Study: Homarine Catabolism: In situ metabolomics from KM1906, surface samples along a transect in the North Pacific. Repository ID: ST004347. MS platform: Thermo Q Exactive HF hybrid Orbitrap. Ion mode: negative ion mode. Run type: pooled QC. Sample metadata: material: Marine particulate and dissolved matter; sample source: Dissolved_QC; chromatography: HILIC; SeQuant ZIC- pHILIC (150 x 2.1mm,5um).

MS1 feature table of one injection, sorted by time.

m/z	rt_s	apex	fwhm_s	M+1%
171.067	999	2.8e5	4	-
122.035	999	2.8e5	11	-
133.051	999	2.7e5	5	-
118.040	999	2.7e5	8	-
107.043	999	2.6e5	6	-
157.051	999	2.6e5	8	-
93.008	999	1.7e5	6	-
90.009	999	1.5e5	10	-
202.073	999	1.1e5	8	-
173.047	999	1.1e5	11	-
398.874	999	1.0e5	107	-
160.051	999	1.0e5	7	-
190.073	999	9.3e4	28	-
94.029	999	9.2e4	10	-
116.025	999	8.8e4	31	-
123.019	999	8.7e4	27	-
184.063	999	8.0e4	8	-
150.030	999	7.6e4	27	-
185.083	999	7.0e4	7	-
68.024	999	5.3e4	8	-
129.030	999	4.3e4	20	-
112.014	999	4.1e4	9	-
69.008	1000	8.6e4	13	-
61.970	1000	6.8e4	12	-
196.936	1000	4.0e4	10	-
61.018	1001	3.1e5	6	-
257.925	1001	9.8e4	116	-
174.947	1001	5.8e4	11	-
99.044	1001	4.8e4	7	-
140.965	1001	4.8e4	8	-
273.884	1002	1.1e5	23	-
84.019	1002	9.6e4	22	-
117.018	1003	5.8e4	28	-
380.863	1004	8.0e4	37	-
115.003	1004	5.4e4	40	-
61.027	1004	4.7e4	11	-
237.125	1005	7.6e4	13	-
140.977	1005	4.0e4	12	-
108.019	1006	2.0e5	5	-
67.029	1006	1.2e5	15	-
113.035	1006	8.1e4	8	-
165.078	1006	6.4e4	17	-
72.008	1006	6.3e4	10	-
74.992	1006	5.9e4	8	-
107.043	1007	2.9e5	6	-
95.024	1007	2.5e5	5	-
110.035	1007	2.4e5	5	-
86.024	1007	2.3e5	15	-
82.040	1007	2.3e5	5	-
107.024	1007	2.3e5	5	-
81.045	1007	2.3e5	5	-
124.051	1007	2.0e5	11	-
111.055	1007	2.0e5	6	-
175.062	1007	2.0e5	7	-
66.009	1007	2.0e5	19	-
189.078	1007	1.8e5	16	-
147.067	1007	1.8e5	8	-
138.066	1007	1.8e5	6	-
125.035	1007	1.7e5	5	-
177.078	1007	1.6e5	8	-
144.056	1007	1.6e5	17	-
161.046	1007	1.4e5	7	-
149.046	1007	1.2e5	8	-
134.072	1007	1.2e5	6	-
140.046	1007	1.1e5	7	-
99.019	1007	1.0e5	18	-
202.073	1007	1.0e5	12	-
190.073	1007	8.1e4	11	-
88.003	1007	7.1e4	68	-
108.056	1007	7.1e4	29	-
216.089	1007	6.4e4	19	-
179.057	1007	6.3e4	6	-
123.603	1007	3.5e4	12	-
212.018	1007	1.2e5	86	-
135.035	1007	8.5e4	17	-
222.992	1007	6.3e4	8	-
87.019	1007	3.8e4	7	-
102.055	1008	7.7e4	64	-
299.914	1009	6.3e4	15	-
129.030	1010	4.3e4	8	-
214.081	1012	3.1e5	7	-
164.046	1012	6.0e4	13	-
212.240	1014	7.7e4	9	-
96.056	1014	6.6e4	9	-
78.966	1014	5.2e4	17	-
112.936	1014	4.5e4	14	-
212.130	1016	9.2e4	4	-
206.163	1016	4.6e4	25	-
161.082	1016	3.9e4	5	-
171.139	1017	8.6e4	191	-
275.936	1017	6.1e4	8	-
357.885	1017	6.0e4	27	-
150.938	1018	6.3e4	77	-
61.027	1018	5.0e4	10	-
157.086	1018	4.6e4	16	-
196.936	1018	4.5e4	9	-
146.024	1018	4.2e4	11	-
96.987	1018	3.7e4	10	-
134.972	1019	1.6e5	56	-
61.002	1020	1.8e5	8	-
143.071	1020	5.1e4	9	-
89.013	1021	4.9e4	7	-
61.970	1022	7.3e4	13	-
337.899	1022	5.5e4	21	-
128.034	1022	4.4e4	13	-
110.043	1022	4.1e4	6	-
122.035	1023	2.6e5	5	-
360.889	1024	6.8e4	27	-
237.124	1024	5.8e4	9	-
235.122	1025	4.5e4	5	-
406.903	1025	3.8e4	5	-
77.968	1026	5.7e4	99	-
283.630	1026	5.4e4	12	-
165.041	1026	4.4e4	24	-
212.235	1027	1.5e5	15	-
214.082	1028	3.1e5	9	-
199.170	1029	6.3e4	73	-
74.992	1029	4.5e4	8	-
196.976	1030	3.2e5	14	-
237.124	1030	6.1e4	4	-
256.237	1030	5.7e4	36	-
117.018	1031	5.5e4	17	-
122.967	1032	2.5e5	79	-
200.986	1033	7.2e4	52	-
235.122	1033	5.9e4	20	-
99.044	1033	5.5e4	18	-
165.019	1033	5.4e4	12	-
87.019	1033	4.4e4	10	-
134.960	1033	4.1e4	9	-
194.940	1034	2.7e5	90	-
93.017	1034	5.4e4	18	-
143.071	1034	4.7e4	17	-
260.929	1034	3.4e4	8	-
212.019	1035	1.0e5	8	-
88.987	1035	3.4e4	11	-
188.939	1036	2.9e5	73	-
202.073	1036	1.1e5	5	-
420.856	1036	8.1e4	74	-
117.091	1036	6.9e4	48	-
170.028	1036	4.0e4	8	-
319.900	1036	3.9e4	9	-
61.036	1038	5.4e4	19	-
158.016	1038	4.7e4	14	-
115.003	1039	4.0e4	20	-
173.957	1040	2.2e5	71	-
259.921	1040	6.5e4	29	-
71.013	1040	5.9e4	13	-
227.301	1040	5.6e4	9	-
95.024	1041	2.7e5	9	-
76.987	1041	1.1e5	9	-
165.078	1041	7.8e4	39	-
164.082	1041	7.6e4	13	-
206.163	1041	7.4e4	13	-
162.067	1042	3.3e5	9	-
123.056	1042	2.9e5	21	-
189.078	1042	2.9e5	5	-
121.040	1042	2.0e5	9	-
144.056	1042	1.9e5	9	-
173.046	1042	1.8e5	10	-
61.998	1042	1.8e5	16	-
134.072	1042	1.3e5	13	-
185.083	1042	1.2e5	13	-
96.056	1042	1.2e5	20	-
191.057	1042	1.0e5	11	-
108.056	1042	9.4e4	10	-
117.019	1042	9.3e4	10	-
140.046	1042	8.9e4	23	-
139.051	1042	8.6e4	17	-
156.056	1042	8.4e4	8	-
179.057	1042	8.1e4	9	-
184.063	1042	8.0e4	13	-
123.019	1042	7.5e4	14	-
119.061	1042	7.2e4	11	-
204.089	1042	6.4e4	10	-
112.039	1042	6.1e4	18	-
203.094	1042	5.9e4	9	-
165.041	1042	5.8e4	6	-
154.062	1042	5.7e4	17	-
188.094	1042	5.7e4	6	-
180.078	1042	5.5e4	7	-
148.062	1042	4.4e4	6	-
174.954	1043	1.5e5	55	-
357.885	1043	5.1e4	6	-
113.035	1043	1.1e5	14	-
157.011	1043	8.4e4	28	-
127.050	1043	7.9e4	8	-
151.062	1043	7.6e4	6	-
129.030	1043	5.4e4	11	-
141.066	1043	3.9e4	8	-
66.009	1044	2.4e5	30	-
110.035	1044	2.3e5	9	-
82.040	1044	2.3e5	9	-
65.997	1044	2.2e5	20	-
108.019	1044	2.0e5	9	-
111.055	1044	1.8e5	14	-
138.066	1044	1.6e5	16	-
198.078	1044	1.4e5	13	-
69.008	1044	1.3e5	9	-
111.019	1044	1.2e5	9	-
135.056	1044	1.2e5	9	-
